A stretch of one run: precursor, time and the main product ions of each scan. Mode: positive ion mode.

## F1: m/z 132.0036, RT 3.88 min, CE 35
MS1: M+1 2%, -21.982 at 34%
• 88.055|999
• 91.009|23
• 104.135|235
• 114.019|23
• 122.157|18

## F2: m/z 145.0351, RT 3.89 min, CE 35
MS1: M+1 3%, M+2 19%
• 85.077|15
• 104.093|999
• 105.075|29
• 121.995|109

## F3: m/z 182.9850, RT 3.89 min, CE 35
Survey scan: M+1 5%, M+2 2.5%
• 139.140|14
• 142.074|999

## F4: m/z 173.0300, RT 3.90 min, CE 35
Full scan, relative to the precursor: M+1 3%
• 127.039|16
• 132.047|999
• 143.009|14
• 150.047|24

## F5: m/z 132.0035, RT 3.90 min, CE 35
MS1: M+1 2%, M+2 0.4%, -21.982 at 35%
• 88.091|999
• 104.079|292
• 113.118|15
• 114.126|29

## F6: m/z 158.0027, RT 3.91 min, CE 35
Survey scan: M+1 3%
• 107.053|275
• 117.049|999

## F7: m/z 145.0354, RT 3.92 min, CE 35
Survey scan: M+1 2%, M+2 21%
• 85.064|11
• 102.106|30
• 104.068|999
• 122.026|105

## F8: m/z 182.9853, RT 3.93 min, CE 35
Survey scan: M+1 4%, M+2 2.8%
• 139.127|13
• 142.123|999
• 159.731|13

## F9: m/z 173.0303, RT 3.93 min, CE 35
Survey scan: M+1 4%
• 127.044|16
• 132.089|999
• 143.044|12
• 149.901|22

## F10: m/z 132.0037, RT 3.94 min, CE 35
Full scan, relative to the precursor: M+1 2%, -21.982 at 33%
• 88.093|999
• 104.086|269
• 114.105|24
• 122.125|13

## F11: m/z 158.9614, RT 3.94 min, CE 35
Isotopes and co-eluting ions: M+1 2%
• 97.018|999
• 100.957|26
• 107.046|110
• 115.018|175
• 117.075|401
• 118.027|77
• 129.012|71
• 138.075|14

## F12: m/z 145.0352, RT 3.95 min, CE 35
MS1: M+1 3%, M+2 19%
• 85.066|12
• 102.086|25
• 104.017|999
• 105.061|21
• 121.992|102

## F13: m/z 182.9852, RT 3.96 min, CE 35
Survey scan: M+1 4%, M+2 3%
• 139.090|12
• 142.012|999
• 159.908|12
• 163.016|12

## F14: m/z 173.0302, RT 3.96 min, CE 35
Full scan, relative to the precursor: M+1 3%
• 127.066|21
• 132.031|999
• 143.043|20
• 150.054|34

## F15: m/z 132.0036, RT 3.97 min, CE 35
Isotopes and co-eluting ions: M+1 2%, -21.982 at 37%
• 88.058|999
• 91.028|28
• 104.074|276
• 114.035|30
• 122.008|14

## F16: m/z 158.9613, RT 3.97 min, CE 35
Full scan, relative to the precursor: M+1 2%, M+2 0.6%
• 97.050|999
• 101.033|29
• 107.034|104
• 115.032|172
• 117.016|386
• 118.011|83
• 129.105|63
• 138.003|13

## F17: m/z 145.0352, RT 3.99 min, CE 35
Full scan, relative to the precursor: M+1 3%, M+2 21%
• 104.004|999
• 121.995|100

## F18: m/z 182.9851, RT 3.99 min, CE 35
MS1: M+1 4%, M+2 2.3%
• 139.051|10
• 142.113|999
• 163.074|10

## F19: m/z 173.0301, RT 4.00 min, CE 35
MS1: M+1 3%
• 127.061|17
• 132.042|999
• 143.009|15
• 149.871|27

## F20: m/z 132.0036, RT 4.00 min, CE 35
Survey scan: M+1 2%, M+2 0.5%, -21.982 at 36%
• 88.052|999
• 91.074|25
• 104.082|286
• 114.073|33
• 121.983|18

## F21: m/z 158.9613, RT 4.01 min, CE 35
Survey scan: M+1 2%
• 97.058|999
• 101.034|28
• 107.038|133
• 114.120|17
• 115.026|175
• 117.046|508
• 118.003|84
• 129.060|70
• 137.970|18

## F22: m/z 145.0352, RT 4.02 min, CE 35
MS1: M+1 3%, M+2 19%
• 85.053|11
• 102.112|29
• 104.107|999
• 105.037|29
• 121.978|105

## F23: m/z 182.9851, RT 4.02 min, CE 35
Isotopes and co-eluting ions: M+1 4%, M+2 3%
• 139.064|13
• 141.994|999
• 163.103|11

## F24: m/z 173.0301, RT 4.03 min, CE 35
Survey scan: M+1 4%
• 127.011|18
• 132.024|999
• 143.034|16
• 150.057|24

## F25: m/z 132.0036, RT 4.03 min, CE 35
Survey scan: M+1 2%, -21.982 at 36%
• 88.061|999
• 91.079|34
• 104.085|289
• 112.961|21
• 122.016|14

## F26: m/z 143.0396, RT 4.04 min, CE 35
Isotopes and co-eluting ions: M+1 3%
• 99.089|18
• 102.098|999
• 120.115|83
• 122.493|11

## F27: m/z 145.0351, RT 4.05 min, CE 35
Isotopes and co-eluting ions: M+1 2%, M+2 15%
• 102.015|25
• 104.023|999
• 105.043|26
• 122.108|99

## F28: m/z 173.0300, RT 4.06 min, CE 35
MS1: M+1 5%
• 127.145|15
• 132.082|999
• 143.006|13
• 149.847|24

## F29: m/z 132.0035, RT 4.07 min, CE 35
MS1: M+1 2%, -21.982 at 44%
• 88.066|999
• 91.111|25
• 104.052|270
• 110.943|11
• 113.136|21
• 114.091|27
• 122.016|16

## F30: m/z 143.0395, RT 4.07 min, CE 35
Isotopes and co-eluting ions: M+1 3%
• 99.082|18
• 102.047|999
• 120.007|85
• 122.522|24

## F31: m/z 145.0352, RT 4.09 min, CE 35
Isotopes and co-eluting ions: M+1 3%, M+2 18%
• 85.017|19
• 102.065|32
• 104.098|999
• 122.009|109

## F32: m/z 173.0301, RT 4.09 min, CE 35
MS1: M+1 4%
• 127.012|15
• 132.092|999
• 143.001|16
• 149.990|28

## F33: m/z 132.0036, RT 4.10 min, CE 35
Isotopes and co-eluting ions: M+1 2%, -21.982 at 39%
• 88.083|999
• 91.056|28
• 104.092|298
• 113.039|22
• 113.981|27
• 122.005|17

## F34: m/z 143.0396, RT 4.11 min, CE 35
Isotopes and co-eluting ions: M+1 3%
• 99.034|13
• 102.057|999
• 119.997|91
• 122.492|16

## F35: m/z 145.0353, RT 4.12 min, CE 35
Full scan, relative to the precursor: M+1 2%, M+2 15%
• 85.071|16
• 102.094|26
• 104.022|999
• 105.139|24
• 121.990|99

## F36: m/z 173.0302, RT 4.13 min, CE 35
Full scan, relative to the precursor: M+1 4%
• 127.080|17
• 132.056|999
• 142.984|14
• 149.977|28

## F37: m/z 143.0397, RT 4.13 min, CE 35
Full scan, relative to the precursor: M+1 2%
• 99.152|20
• 102.081|999
• 120.010|93
• 122.587|11

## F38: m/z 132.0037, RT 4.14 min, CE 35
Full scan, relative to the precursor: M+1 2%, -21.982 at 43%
• 88.102|999
• 91.066|25
• 104.066|277
• 113.015|16
• 114.065|31
• 122.101|16

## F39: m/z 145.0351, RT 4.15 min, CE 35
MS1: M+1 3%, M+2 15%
• 85.089|19
• 104.102|999
• 105.077|28
• 122.018|107

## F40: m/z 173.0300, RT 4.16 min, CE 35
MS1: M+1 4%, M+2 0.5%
• 127.027|17
• 132.060|999
• 142.939|17
• 149.881|30

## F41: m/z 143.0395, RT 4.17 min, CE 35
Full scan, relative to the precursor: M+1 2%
• 99.086|13
• 102.111|999
• 120.035|75
• 122.637|10

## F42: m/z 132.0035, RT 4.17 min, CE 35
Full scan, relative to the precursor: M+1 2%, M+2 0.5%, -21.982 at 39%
• 81.104|29
• 91.106|100
• 104.074|999
• 110.912|22
• 113.022|71
• 114.068|107
• 117.021|12
• 119.927|12
• 121.953|50
• 129.147|17

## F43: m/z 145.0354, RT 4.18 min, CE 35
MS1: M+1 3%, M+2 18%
• 85.068|10
• 104.015|999
• 105.092|25
• 122.059|103

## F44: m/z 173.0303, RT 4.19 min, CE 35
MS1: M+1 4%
• 127.055|18
• 132.084|999
• 142.933|15
• 149.949|29

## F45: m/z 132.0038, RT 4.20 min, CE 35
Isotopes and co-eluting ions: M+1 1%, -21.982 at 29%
• 88.084|999
• 91.069|21
• 104.136|290
• 112.991|22
• 114.049|33
• 122.017|15

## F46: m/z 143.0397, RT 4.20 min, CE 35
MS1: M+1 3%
• 102.997|22
• 115.063|30
• 120.040|999
• 125.164|22
• 138.071|27

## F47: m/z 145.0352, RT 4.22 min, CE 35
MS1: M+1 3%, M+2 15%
• 85.066|11
• 104.048|999
• 105.090|28
• 122.033|101

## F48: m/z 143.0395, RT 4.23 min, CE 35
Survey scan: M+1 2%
• 99.163|14
• 102.062|999
• 119.989|91

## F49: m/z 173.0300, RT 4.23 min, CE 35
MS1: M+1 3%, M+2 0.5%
• 127.145|18
• 132.056|999
• 143.074|16
• 150.067|27

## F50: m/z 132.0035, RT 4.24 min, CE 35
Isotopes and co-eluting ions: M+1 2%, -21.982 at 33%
• 88.100|999
• 91.038|27
• 104.048|285
• 113.063|14
• 114.064|32
• 122.123|11

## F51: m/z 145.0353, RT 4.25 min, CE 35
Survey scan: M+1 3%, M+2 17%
• 85.040|13
• 102.100|33
• 104.010|999
• 105.053|27
• 122.027|110

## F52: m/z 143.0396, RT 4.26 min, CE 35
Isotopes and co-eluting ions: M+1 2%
• 99.051|14
• 102.061|999
• 119.984|84
• 122.473|16

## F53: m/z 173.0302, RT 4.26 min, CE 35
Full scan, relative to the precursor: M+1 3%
• 114.046|59
• 115.145|64
• 122.102|23
• 127.041|601
• 129.097|147
• 132.858|53
• 136.088|29
• 143.042|533
• 144.957|61
• 149.929|999
• 155.037|97
• 156.042|14
• 157.115|11
• 160.124|16

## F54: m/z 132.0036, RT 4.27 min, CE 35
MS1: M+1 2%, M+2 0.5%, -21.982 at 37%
• 88.059|999
• 91.076|24
• 104.094|299
• 113.000|15
• 114.101|32
• 122.135|11

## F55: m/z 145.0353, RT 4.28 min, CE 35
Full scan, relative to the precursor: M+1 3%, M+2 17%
• 85.001|12
• 102.089|32
• 104.100|999
• 105.085|32
• 122.017|116

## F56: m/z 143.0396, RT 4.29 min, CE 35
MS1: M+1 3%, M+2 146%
• 99.052|11
• 102.044|999
• 120.020|95

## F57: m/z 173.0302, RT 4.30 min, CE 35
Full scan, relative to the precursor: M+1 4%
• 127.009|23
• 132.064|999
• 142.939|19
• 149.999|34

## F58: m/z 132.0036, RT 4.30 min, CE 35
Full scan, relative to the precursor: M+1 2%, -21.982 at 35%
• 88.078|999
• 90.976|30
• 104.035|266
• 112.980|18
• 114.075|33
• 122.105|17

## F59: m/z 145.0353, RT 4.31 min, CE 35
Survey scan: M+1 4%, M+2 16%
• 102.051|32
• 103.098|53
• 104.100|999
• 122.031|106

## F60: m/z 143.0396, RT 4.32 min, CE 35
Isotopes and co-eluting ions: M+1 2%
• 99.072|11
• 102.080|999
• 120.013|74
• 122.568|10

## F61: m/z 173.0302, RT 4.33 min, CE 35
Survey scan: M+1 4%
• 127.119|20
• 132.029|999
• 142.995|18
• 149.913|29

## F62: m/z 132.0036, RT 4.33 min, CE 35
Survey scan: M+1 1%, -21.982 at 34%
• 88.048|999
• 91.111|26
• 104.081|272
• 113.054|12
• 114.062|36
• 121.992|16

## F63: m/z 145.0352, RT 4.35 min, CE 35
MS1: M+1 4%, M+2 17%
• 102.094|30
• 104.090|999
• 105.058|29
• 121.970|105

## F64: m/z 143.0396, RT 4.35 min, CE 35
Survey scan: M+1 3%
• 99.060|15
• 102.080|999
• 120.029|86
• 122.497|13

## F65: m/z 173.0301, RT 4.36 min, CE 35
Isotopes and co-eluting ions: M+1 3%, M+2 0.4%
• 127.012|18
• 132.067|999
• 142.953|15
• 149.975|28

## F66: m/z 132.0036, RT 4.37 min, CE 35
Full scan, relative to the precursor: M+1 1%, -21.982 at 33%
• 88.102|999
• 91.089|22
• 104.064|294
• 113.089|29
• 114.020|48
• 121.937|17

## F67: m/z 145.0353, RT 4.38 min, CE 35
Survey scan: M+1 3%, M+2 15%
• 102.116|27
• 104.085|999
• 105.035|30
• 121.968|101

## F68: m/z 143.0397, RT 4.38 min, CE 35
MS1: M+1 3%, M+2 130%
• 99.148|11
• 102.066|999
• 120.100|81
• 122.475|16

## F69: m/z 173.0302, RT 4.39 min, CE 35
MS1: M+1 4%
• 127.104|16
• 132.087|999
• 142.935|16
• 149.961|26

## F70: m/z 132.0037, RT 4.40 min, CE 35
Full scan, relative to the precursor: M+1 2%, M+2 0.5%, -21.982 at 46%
• 88.063|999
• 91.113|32
• 111.144|12
• 113.013|33
• 114.110|38
• 122.016|16

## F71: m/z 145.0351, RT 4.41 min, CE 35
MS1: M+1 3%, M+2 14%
• 84.994|11
• 102.051|36
• 104.128|999
• 105.037|25
• 122.024|107

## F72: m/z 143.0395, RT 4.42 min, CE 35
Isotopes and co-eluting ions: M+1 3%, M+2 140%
• 99.099|11
• 102.120|999
• 120.016|96
• 122.565|11

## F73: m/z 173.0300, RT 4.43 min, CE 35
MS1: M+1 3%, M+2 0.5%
• 127.002|15
• 132.176|999
• 143.025|14
• 149.909|27

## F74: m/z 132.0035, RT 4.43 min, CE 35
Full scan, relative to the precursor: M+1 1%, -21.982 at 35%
• 88.049|999
• 91.113|24
• 104.097|296
• 113.034|42
• 114.083|33
• 122.066|20

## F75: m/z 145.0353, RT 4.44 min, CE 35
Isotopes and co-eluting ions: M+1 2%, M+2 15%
• 102.119|36
• 104.080|999
• 105.140|28
• 121.977|114

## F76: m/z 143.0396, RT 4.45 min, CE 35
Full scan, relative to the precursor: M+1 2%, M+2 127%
• 99.152|10
• 102.083|999
• 120.025|89
• 122.433|12

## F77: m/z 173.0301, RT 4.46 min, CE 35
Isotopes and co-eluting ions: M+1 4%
• 127.089|15
• 132.162|999
• 142.962|13
• 149.976|24

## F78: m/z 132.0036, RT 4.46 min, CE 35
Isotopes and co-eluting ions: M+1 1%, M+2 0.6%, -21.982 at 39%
• 88.110|999
• 91.122|22
• 104.062|280
• 113.075|14
• 114.047|33
• 122.104|17

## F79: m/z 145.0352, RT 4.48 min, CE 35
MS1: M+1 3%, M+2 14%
• 102.063|40
• 104.118|999
• 105.061|28
• 122.075|104

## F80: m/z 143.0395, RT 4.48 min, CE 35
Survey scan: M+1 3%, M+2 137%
• 102.065|999
• 119.981|84

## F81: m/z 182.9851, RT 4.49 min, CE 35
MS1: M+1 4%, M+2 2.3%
• 139.064|15
• 142.009|999
• 159.889|14
• 163.114|11

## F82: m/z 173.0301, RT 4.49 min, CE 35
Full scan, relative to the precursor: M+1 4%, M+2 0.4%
• 127.086|19
• 132.062|999
• 143.035|14
• 149.899|28

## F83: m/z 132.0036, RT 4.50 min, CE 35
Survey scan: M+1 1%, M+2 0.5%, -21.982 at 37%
• 88.077|999
• 91.028|33
• 104.034|295
• 113.023|16
• 114.054|41
• 122.025|18

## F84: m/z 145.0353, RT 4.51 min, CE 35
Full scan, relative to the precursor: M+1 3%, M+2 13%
• 85.094|13
• 102.160|37
• 103.231|76
• 104.081|999
• 105.199|31
• 122.115|105

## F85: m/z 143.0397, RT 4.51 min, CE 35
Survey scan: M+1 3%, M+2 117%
• 102.087|999
• 119.970|90

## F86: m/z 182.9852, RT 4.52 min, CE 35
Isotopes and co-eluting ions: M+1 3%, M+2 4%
• 139.171|12
• 142.105|999
• 163.170|12

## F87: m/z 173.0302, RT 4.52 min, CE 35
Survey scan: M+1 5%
• 127.023|16
• 132.128|999
• 142.970|15
• 149.975|26

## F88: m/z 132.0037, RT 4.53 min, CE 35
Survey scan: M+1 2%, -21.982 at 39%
• 88.086|999
• 91.079|26
• 104.051|276
• 112.977|35
• 114.039|43
• 122.117|21

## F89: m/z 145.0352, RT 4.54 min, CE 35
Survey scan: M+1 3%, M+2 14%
• 102.085|32
• 103.113|57
• 104.084|999
• 105.125|24
• 122.075|92

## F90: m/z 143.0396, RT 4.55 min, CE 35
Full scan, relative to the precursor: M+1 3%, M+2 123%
• 102.064|999
• 120.033|82

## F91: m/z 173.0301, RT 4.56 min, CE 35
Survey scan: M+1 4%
• 126.996|19
• 132.036|999
• 143.041|19
• 150.075|26

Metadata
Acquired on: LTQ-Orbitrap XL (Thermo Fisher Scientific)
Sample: blank or medium control
Title: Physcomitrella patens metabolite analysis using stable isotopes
